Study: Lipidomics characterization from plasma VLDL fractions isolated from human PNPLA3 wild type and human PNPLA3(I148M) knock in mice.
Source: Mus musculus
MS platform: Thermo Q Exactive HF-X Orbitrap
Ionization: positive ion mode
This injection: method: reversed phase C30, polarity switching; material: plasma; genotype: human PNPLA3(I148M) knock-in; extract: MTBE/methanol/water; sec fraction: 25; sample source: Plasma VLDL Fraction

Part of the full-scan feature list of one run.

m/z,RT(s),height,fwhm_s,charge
203.4228,1016,2.1e5,8,-
748.5220,1016,2.0e5,42,-
761.6717,1016,1.6e5,12,-
736.6411,1016,1.5e5,14,-
679.5759,1017,6.2e5,344,-
824.6536,1017,5.4e5,12,1
745.6562,1017,4.2e5,14,1
203.4167,1017,3.0e5,10,-
732.5913,1017,2.5e5,8,1
743.6788,1017,1.9e5,34,-
1000.9021,1017,1.7e5,68,-
740.5789,1017,1.6e5,54,-
725.6886,1017,1.6e5,22,-
1008.8674,1017,1.5e5,22,-
216.1595,1017,1.5e5,12,-
476.3069,1017,1.4e5,12,-
203.6676,1017,1.4e5,7,-
335.2192,1017,1.4e5,50,-
759.6731,1018,2.6e5,12,-
785.6888,1018,1.6e5,14,-
826.6673,1019,2.8e5,12,-
747.5239,1019,1.9e5,50,-
726.6116,1019,1.8e5,71,-
203.1505,1019,1.5e5,10,-
251.1255,1019,1.5e5,32,-
689.6438,1019,1.4e5,21,-
816.6486,1020,5.5e5,17,-
409.2550,1020,1.8e5,45,-
315.1227,1020,1.4e5,33,-
679.6354,1022,1.6e5,106,-
243.0194,1022,1.5e5,8,-
295.2129,1023,1.5e5,66,-
281.2336,1023,1.4e5,25,-
817.6523,1023,3.2e5,15,-
791.6360,1023,2.8e5,12,-
558.4887,1023,2.5e5,10,-
373.1831,1023,1.6e5,8,-
306.0313,1023,1.5e5,39,-
339.0516,1023,1.4e5,56,-
369.3515,1024,5.1e5,11,1
713.6649,1024,3.4e5,8,-
729.6903,1024,3.4e5,6,1
241.2023,1024,3.1e5,341,-
553.4813,1024,2.0e5,10,-
240.1531,1024,1.8e5,34,-
939.8500,1025,5.0e5,6,1
754.6955,1025,2.5e5,7,-
563.4442,1025,2.2e5,12,-
727.6832,1025,2.1e5,5,-
790.6325,1026,6.4e5,12,-
466.3751,1026,1.4e5,9,-
961.8318,1027,5.0e5,7,1
552.4782,1027,4.5e5,12,-
323.2191,1027,1.7e5,59,-
1027.9131,1027,1.5e5,5,-
843.7666,1027,1.4e5,6,-
549.4848,1028,1.9e5,12,-
751.6329,1028,1.7e5,40,-
274.2015,1028,1.5e5,6,-
705.5917,1029,2.5e5,59,-
809.6524,1031,5.1e5,8,-
719.6504,1031,1.5e5,26,-
800.6530,1031,4.2e5,13,1
759.6734,1031,1.6e5,28,-
564.5360,1032,1.9e5,147,-
497.4248,1033,1.7e5,22,-
365.1926,1033,1.4e5,21,-
810.6532,1034,1.8e5,6,-
235.1916,1034,1.4e5,47,-
257.1724,1035,1.6e5,166,-
536.5230,1035,1.5e5,7,-
744.6738,1036,2.2e5,122,-
758.6063,1038,5.5e5,7,1
578.5709,1038,1.9e5,120,-
295.2243,1038,1.6e5,81,-
281.1723,1038,1.5e5,78,-
637.6250,1038,1.4e5,19,-
806.6483,1039,2.3e5,4,-
233.1537,1039,1.4e5,11,-
689.6430,1040,1.5e5,8,-
456.4203,1041,1.8e5,10,-
453.3255,1043,1.8e5,145,-
293.1723,1044,1.6e5,119,-
333.2398,1044,1.6e5,32,-
668.6182,1044,1.4e5,24,-
766.7177,1044,1.4e5,14,-
816.7008,1045,1.8e5,11,-
261.2425,1045,1.5e5,11,-
606.6022,1046,1.5e5,26,-
452.3584,1046,1.5e5,84,-
327.2020,1046,1.5e5,12,-
245.1722,1046,1.4e5,19,-
577.5685,1046,3.3e5,179,-
593.5983,1047,3.8e5,6,1
615.5810,1048,3.2e5,6,1
251.1254,1050,1.4e5,26,-
277.2021,1050,1.4e5,23,-
293.2088,1051,1.4e5,23,-
533.5411,1052,5.2e5,131,-
214.1803,1052,1.8e5,34,-
